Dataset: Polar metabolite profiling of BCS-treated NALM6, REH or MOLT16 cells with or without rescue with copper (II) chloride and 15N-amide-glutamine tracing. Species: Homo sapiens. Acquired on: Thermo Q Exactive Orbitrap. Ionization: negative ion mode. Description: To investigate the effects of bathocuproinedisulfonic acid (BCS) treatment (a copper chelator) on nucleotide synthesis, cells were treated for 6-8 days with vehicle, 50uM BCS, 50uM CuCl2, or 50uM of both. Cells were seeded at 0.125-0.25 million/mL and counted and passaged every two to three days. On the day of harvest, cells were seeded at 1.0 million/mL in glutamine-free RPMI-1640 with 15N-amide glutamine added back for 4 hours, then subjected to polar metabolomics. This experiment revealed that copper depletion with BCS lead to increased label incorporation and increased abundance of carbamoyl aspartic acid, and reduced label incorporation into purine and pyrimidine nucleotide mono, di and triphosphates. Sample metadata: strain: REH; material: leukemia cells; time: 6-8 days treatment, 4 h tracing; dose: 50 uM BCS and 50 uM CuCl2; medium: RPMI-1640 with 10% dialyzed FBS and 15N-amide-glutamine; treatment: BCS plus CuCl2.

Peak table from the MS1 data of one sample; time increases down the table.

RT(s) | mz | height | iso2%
363 | 214.996 | 1.2e6 | -
363 | 212.019 | 1.1e6 | -
363 | 229.999 | 1.1e6 | -
363 | 202.988 | 9.4e5 | -
363 | 263.972 | 7.7e5 | -
363 | 244.007 | 5.2e5 | -
364 | 260.003 | 3.5e5 | -
367 | 261.975 | 8.9e5 | -
367 | 199.992 | 4.3e5 | -
369 | 394.762 | 2.6e6 | -
369 | 278.984 | 2.5e6 | -
369 | 321.985 | 2.2e6 | -
369 | 398.956 | 2.2e6 | -
369 | 277.996 | 2.0e6 | -
369 | 145.016 | 1.5e6 | -
369 | 101.025 | 9.8e5 | -
369 | 243.990 | 8.9e5 | -
369 | 182.996 | 7.3e5 | -
369 | 78.906 | 6.5e5 | -
369 | 230.010 | 5.9e5 | -
369 | 365.995 | 4.9e5 | -
369 | 141.987 | 3.8e5 | -
369 | 289.038 | 3.2e5 | -
370 | 594.979 | 2.6e6 | -
370 | 390.038 | 1.3e6 | -
370 | 641.944 | 1.0e6 | -
370 | 593.983 | 8.6e5 | -
370 | 261.991 | 6.2e5 | -
370 | 410.961 | 2.0e6 | -
370 | 257.870 | 1.8e6 | -
370 | 351.012 | 1.5e6 | -
370 | 255.234 | 9.6e5 | -
370 | 258.016 | 5.7e5 | -
370 | 147.016 | 5.7e5 | -
370 | 168.014 | 5.4e5 | -
370 | 408.046 | 5.2e5 | -
370 | 291.975 | 4.8e5 | -
371 | 277.990 | 1.9e6 | -
371 | 306.972 | 1.3e6 | -
371 | 259.971 | 8.8e5 | -
371 | 212.076 | 6.5e5 | -
371 | 243.985 | 5.2e5 | -
371 | 270.043 | 5.0e5 | -
371 | 140.992 | 4.8e5 | -
371 | 259.964 | 4.7e5 | -
371 | 247.978 | 3.1e5 | -
373 | 233.977 | 6.3e5 | -
373 | 245.016 | 1.4e6 | -
373 | 258.024 | 6.1e5 | -
373 | 395.047 | 5.8e5 | -
373 | 257.944 | 5.5e5 | -
373 | 394.893 | 5.4e5 | -
373 | 394.879 | 5.2e5 | -
373 | 257.938 | 5.0e5 | -
373 | 115.005 | 4.5e5 | -
374 | 277.944 | 2.2e6 | -
374 | 85.030 | 2.2e6 | -
374 | 102.020 | 1.5e6 | -
374 | 83.014 | 1.4e6 | -
374 | 71.014 | 8.5e5 | -
374 | 175.487 | 7.2e5 | -
375 | 347.027 | 1.0e6 | -
375 | 226.997 | 3.7e5 | -
375 | 364.053 | 3.6e5 | -
376 | 83.025 | 1.2e6 | -
376 | 307.004 | 1.2e6 | -
376 | 201.022 | 9.1e5 | -
376 | 261.975 | 8.9e5 | -
376 | 207.983 | 8.2e5 | -
376 | 292.966 | 4.8e5 | -
376 | 242.177 | 3.7e5 | -
376 | 258.875 | 3.5e5 | -
376 | 130.016 | 3.1e5 | -
379 | 147.031 | 2.2e6 | -
379 | 427.941 | 1.2e6 | -
379 | 243.991 | 7.2e5 | -
379 | 199.992 | 5.9e5 | -
379 | 379.978 | 5.6e5 | -
379 | 319.003 | 5.0e5 | -
379 | 165.042 | 4.8e5 | -
380 | 151.982 | 2.8e6 | -
380 | 145.016 | 2.6e6 | -
380 | 258.091 | 2.6e6 | -
380 | 274.001 | 2.2e6 | -
380 | 398.968 | 2.2e6 | -
380 | 625.950 | 2.1e6 | -
380 | 277.996 | 2.1e6 | -
380 | 812.921 | 1.8e6 | -
380 | 229.960 | 1.7e6 | -
380 | 256.975 | 1.3e6 | -
380 | 408.060 | 1.3e6 | -
380 | 135.032 | 1.2e6 | -
380 | 307.004 | 1.2e6 | -
380 | 257.869 | 1.2e6 | -
380 | 232.994 | 1.2e6 | -
380 | 94.996 | 1.2e6 | -
380 | 123.988 | 1.1e6 | -
380 | 197.978 | 1.1e6 | -
380 | 109.042 | 1.1e6 | -
380 | 152.986 | 9.9e5 | -
380 | 108.005 | 9.4e5 | -
380 | 138.982 | 8.9e5 | -
380 | 198.003 | 8.6e5 | -
380 | 124.988 | 8.6e5 | -
380 | 234.970 | 8.5e5 | -
380 | 262.983 | 8.4e5 | -
380 | 257.956 | 7.9e5 | -
380 | 176.019 | 7.9e5 | -
380 | 87.009 | 7.9e5 | -
380 | 176.985 | 7.5e5 | -
380 | 214.996 | 7.3e5 | -
380 | 122.026 | 7.1e5 | -
380 | 408.047 | 6.7e5 | -
380 | 154.997 | 6.6e5 | -
380 | 353.974 | 6.5e5 | -
380 | 82.996 | 6.4e5 | -
380 | 137.106 | 6.0e5 | -
380 | 814.919 | 5.7e5 | -
380 | 247.978 | 5.6e5 | -
380 | 188.985 | 5.5e5 | -
380 | 76.748 | 5.0e5 | -
380 | 228.008 | 5.0e5 | -
380 | 291.975 | 4.4e5 | -
380 | 138.970 | 4.4e5 | -
380 | 365.975 | 4.3e5 | -
380 | 166.016 | 3.6e5 | -
380 | 555.020 | 3.3e5 | -
382 | 80.965 | 6.7e5 | -
382 | 121.031 | 4.2e5 | -
382 | 165.998 | 3.9e5 | -
382 | 230.996 | 3.2e5 | -
383 | 106.042 | 2.6e6 | -
383 | 426.955 | 1.0e6 | -
383 | 626.952 | 7.2e5 | -
383 | 226.998 | 4.1e5 | -
383 | 88.988 | 3.1e5 | -
383 | 366.971 | 2.9e5 | -
384 | 258.094 | 7.5e5 | -
385 | 258.024 | 3.2e5 | -
385 | 142.016 | 3.0e5 | -
386 | 594.979 | 2.1e6 | -
386 | 398.955 | 2.0e6 | -
386 | 394.758 | 1.9e6 | -
386 | 245.016 | 1.8e6 | -
386 | 367.007 | 1.7e6 | -
386 | 427.941 | 1.3e6 | -
386 | 395.179 | 1.2e6 | -
386 | 307.004 | 1.1e6 | -
386 | 245.972 | 1.1e6 | -
386 | 625.951 | 1.0e6 | -
386 | 416.948 | 9.9e5 | -
386 | 395.015 | 9.1e5 | -
386 | 154.016 | 8.6e5 | -
386 | 152.986 | 8.5e5 | -
386 | 277.996 | 8.4e5 | -
386 | 382.967 | 6.5e5 | -
386 | 286.920 | 5.3e5 | -
386 | 306.844 | 3.9e5 | -
386 | 242.177 | 3.2e5 | -
386 | 207.984 | 3.1e5 | -
386 | 246.985 | 3.1e5 | -
386 | 310.978 | 2.3e5 | -
386 | 259.999 | 1.9e5 | -
387 | 153.994 | 1.7e6 | -
387 | 197.482 | 1.0e6 | -
387 | 128.037 | 1.0e6 | -
387 | 75.009 | 7.2e5 | -
387 | 261.975 | 4.6e5 | -
389 | 110.026 | 3.8e5 | -
389 | 152.037 | 3.2e5 | -
390 | 391.034 | 1.6e6 | -
390 | 586.994 | 1.5e6 | -
390 | 273.006 | 5.2e5 | -
390 | 257.956 | 3.4e5 | -
390 | 336.020 | 3.0e5 | -
390 | 242.177 | 2.1e5 | -
390 | 257.940 | 2.0e5 | -
392 | 365.995 | 4.7e5 | -
392 | 88.004 | 3.5e5 | -
392 | 142.016 | 3.4e5 | -
395 | 391.034 | 2.4e6 | -
395 | 395.000 | 1.4e6 | -
395 | 308.991 | 1.3e6 | -
395 | 309.985 | 1.2e6 | -
395 | 258.000 | 8.4e5 | -
395 | 154.997 | 5.0e5 | -
395 | 174.003 | 4.5e5 | -
395 | 157.125 | 4.2e5 | -
395 | 122.026 | 4.1e5 | -
395 | 139.987 | 3.6e5 | -
395 | 175.487 | 3.3e5 | -
395 | 105.021 | 2.8e5 | -
396 | 813.924 | 7.6e5 | -
396 | 200.999 | 6.6e5 | -
396 | 229.960 | 6.4e5 | -
396 | 83.014 | 6.2e5 | -
396 | 226.009 | 5.9e5 | -
396 | 98.025 | 5.4e5 | -
396 | 255.234 | 5.4e5 | -
396 | 71.014 | 5.4e5 | -
396 | 274.000 | 4.3e5 | -
396 | 230.009 | 4.0e5 | -
396 | 382.967 | 4.0e5 | -
396 | 86.025 | 3.8e5 | -
396 | 117.021 | 3.7e5 | -
396 | 126.021 | 3.4e5 | -
396 | 130.024 | 3.3e5 | -
396 | 108.004 | 3.2e5 | -
396 | 234.034 | 3.2e5 | -
396 | 127.005 | 3.0e5 | -
396 | 198.987 | 2.5e5 | -
396 | 188.985 | 2.4e5 | -
396 | 161.037 | 2.3e5 | -
396 | 352.016 | 2.1e5 | -
396 | 378.970 | 2.1e5 | -
396 | 353.007 | 2.1e5 | -
398 | 106.042 | 1.9e6 | -
398 | 258.979 | 1.2e6 | -
398 | 398.968 | 1.1e6 | -
398 | 258.090 | 7.1e5 | -
398 | 257.871 | 6.5e5 | -
398 | 305.971 | 6.1e5 | -
398 | 99.020 | 3.5e5 | -
398 | 234.986 | 3.0e5 | -
398 | 310.978 | 2.3e5 | -
401 | 139.991 | 2.8e6 | -
401 | 594.978 | 8.7e5 | -
401 | 228.979 | 8.3e5 | -
401 | 162.003 | 6.6e5 | -
401 | 275.973 | 5.4e5 | -
401 | 257.960 | 4.5e5 | -
401 | 134.009 | 3.4e5 | -
401 | 111.996 | 3.4e5 | -
401 | 365.994 | 3.3e5 | -
401 | 243.990 | 3.1e5 | -
401 | 396.934 | 3.0e5 | -
401 | 232.987 | 2.9e5 | -
401 | 130.089 | 2.9e5 | -
401 | 246.024 | 2.4e5 | -
401 | 234.970 | 2.0e5 | -
401 | 366.987 | 1.9e5 | -
401 | 257.936 | 1.7e5 | -
401 | 369.002 | 1.6e5 | -
402 | 812.921 | 1.7e6 | -
402 | 258.092 | 5.8e5 | -
402 | 258.005 | 3.9e5 | -
402 | 184.024 | 2.0e5 | -
402 | 165.998 | 1.9e5 | -
402 | 381.989 | 1.9e5 | -
402 | 235.978 | 1.6e5 | -
403 | 394.987 | 9.6e5 | -
403 | 410.960 | 4.1e5 | -
403 | 257.870 | 2.0e5 | -
404 | 153.994 | 1.0e6 | -
404 | 94.996 | 3.8e5 | -
404 | 273.006 | 2.6e5 | -
404 | 229.978 | 2.1e5 | -
405 | 257.875 | 3.6e5 | -
406 | 391.034 | 2.6e6 | -
406 | 586.993 | 2.5e6 | -
406 | 794.937 | 2.0e6 | -
406 | 245.016 | 1.9e6 | -
406 | 409.044 | 1.9e6 | -
406 | 395.174 | 1.8e6 | -
406 | 426.938 | 1.4e6 | -
406 | 398.956 | 1.4e6 | -
406 | 277.944 | 1.2e6 | -
406 | 245.972 | 1.2e6 | -
406 | 382.967 | 1.2e6 | -
406 | 625.950 | 1.0e6 | -
406 | 416.948 | 9.2e5 | -
406 | 321.985 | 8.6e5 | -
406 | 185.970 | 7.4e5 | -
406 | 277.996 | 7.3e5 | -
406 | 390.038 | 6.0e5 | -
406 | 641.944 | 5.0e5 | -
406 | 316.040 | 4.4e5 | -
406 | 228.980 | 4.1e5 | -
406 | 593.982 | 3.8e5 | -
406 | 426.955 | 3.8e5 | -
406 | 310.978 | 3.2e5 | -
406 | 286.920 | 3.0e5 | -
406 | 372.958 | 2.9e5 | -
406 | 408.047 | 2.8e5 | -
406 | 294.994 | 2.8e5 | -
406 | 436.046 | 2.8e5 | -
406 | 154.997 | 2.5e5 | -
406 | 427.055 | 2.3e5 | -
406 | 244.008 | 2.1e5 | -
406 | 271.035 | 1.9e5 | -
406 | 242.177 | 1.8e5 | -
406 | 228.997 | 1.8e5 | -
406 | 352.016 | 1.7e5 | -
406 | 492.933 | 1.7e5 | -
408 | 272.003 | 2.2e6 | -
408 | 99.020 | 4.5e5 | -
408 | 197.978 | 3.4e5 | -
408 | 138.972 | 2.1e5 | -
408 | 130.024 | 1.7e5 | -
409 | 177.042 | 1.2e6 | -
409 | 175.026 | 8.4e5 | -
409 | 87.009 | 7.8e5 | -
409 | 101.025 | 6.6e5 | -
409 | 106.997 | 4.0e5 | -
409 | 98.025 | 3.9e5 | -
409 | 88.004 | 3.6e5 | -
409 | 74.025 | 3.3e5 | -
409 | 207.052 | 3.3e5 | -
409 | 229.960 | 3.1e5 | -
409 | 82.041 | 2.6e5 | -
409 | 83.014 | 2.3e5 | -
409 | 86.025 | 2.2e5 | -
409 | 130.016 | 2.2e5 | -
409 | 234.035 | 2.2e5 | -
409 | 172.027 | 2.1e5 | -
409 | 97.041 | 2.0e5 | -
409 | 88.988 | 2.0e5 | -
409 | 113.001 | 2.0e5 | -
409 | 115.042 | 1.8e5 | -
412 | 257.993 | 3.5e5 | -
412 | 183.014 | 2.2e5 | -
412 | 201.993 | 1.9e5 | -
413 | 394.987 | 4.6e5 | -
413 | 410.960 | 4.1e5 | -
414 | 213.983 | 2.4e6 | -
414 | 245.972 | 1.9e6 | -
414 | 229.978 | 9.3e5 | -
414 | 154.982 | 3.8e5 | -
414 | 185.988 | 3.6e5 | -
414 | 136.042 | 3.4e5 | -
414 | 167.989 | 2.4e5 | -
414 | 322.980 | 1.9e5 | -
415 | 586.993 | 9.9e5 | -
415 | 260.994 | 2.0e6 | -
415 | 138.004 | 2.0e6 | -
415 | 812.921 | 1.8e6 | -
415 | 245.016 | 1.7e6 | -
415 | 269.040 | 1.6e6 | -
415 | 426.938 | 9.4e5 | -
415 | 391.034 | 8.7e5 | -
415 | 217.021 | 7.7e5 | -
415 | 394.931 | 5.5e5 | -
415 | 794.936 | 4.6e5 | -
415 | 625.950 | 4.2e5 | -
415 | 398.957 | 4.1e5 | -
415 | 394.759 | 4.0e5 | -
415 | 584.977 | 3.5e5 | -
415 | 153.993 | 3.4e5 | -
415 | 126.988 | 3.3e5 | -
415 | 152.986 | 3.1e5 | -
415 | 594.979 | 2.9e5 | -
415 | 395.008 | 2.8e5 | -
415 | 121.001 | 2.8e5 | -
415 | 154.964 | 2.7e5 | -
415 | 293.176 | 2.7e5 | -
415 | 84.333 | 2.7e5 | -
415 | 87.997 | 2.6e5 | -
415 | 372.958 | 2.2e5 | -
415 | 336.021 | 2.2e5 | -
415 | 394.916 | 2.1e5 | -
415 | 283.265 | 2.1e5 | -
415 | 172.959 | 1.9e5 | -
415 | 608.975 | 1.8e5 | -
417 | 226.998 | 4.0e5 | -
417 | 395.000 | 3.7e5 | -
417 | 398.968 | 3.4e5 | -
417 | 132.058 | 2.4e5 | -
417 | 352.971 | 2.1e5 | -
417 | 153.994 | 2.1e5 | -
418 | 233.031 | 1.8e6 | -
418 | 395.174 | 3.0e5 | -
418 | 99.009 | 1.7e6 | -
418 | 190.037 | 7.3e5 | -
418 | 117.021 | 4.1e5 | -
418 | 383.047 | 4.0e5 | -
418 | 94.981 | 4.0e5 | -
418 | 71.014 | 3.7e5 | -
418 | 209.031 | 3.0e5 | -
418 | 130.024 | 2.9e5 | -
420 | 89.025 | 1.4e6 | -
420 | 272.003 | 1.2e6 | -
420 | 87.009 | 7.4e5 | -
420 | 75.009 | 6.6e5 | -
420 | 101.025 | 5.9e5 | -
420 | 196.980 | 3.7e5 | -
420 | 96.960 | 2.8e5 | -
420 | 83.014 | 2.6e5 | -
420 | 86.025 | 2.2e5 | -
420 | 88.988 | 2.0e5 | -
420 | 166.016 | 1.9e5 | -
421 | 276.988 | 2.4e6 | 8
421 | 143.000 | 2.0e6 | -
421 | 177.042 | 1.4e6 | -
421 | 260.993 | 1.2e6 | -
421 | 335.017 | 8.3e5 | -
421 | 83.025 | 6.6e5 | -
421 | 88.004 | 3.6e5 | -
421 | 105.020 | 3.2e5 | -
421 | 207.052 | 3.1e5 | -
421 | 98.025 | 2.7e5 | -
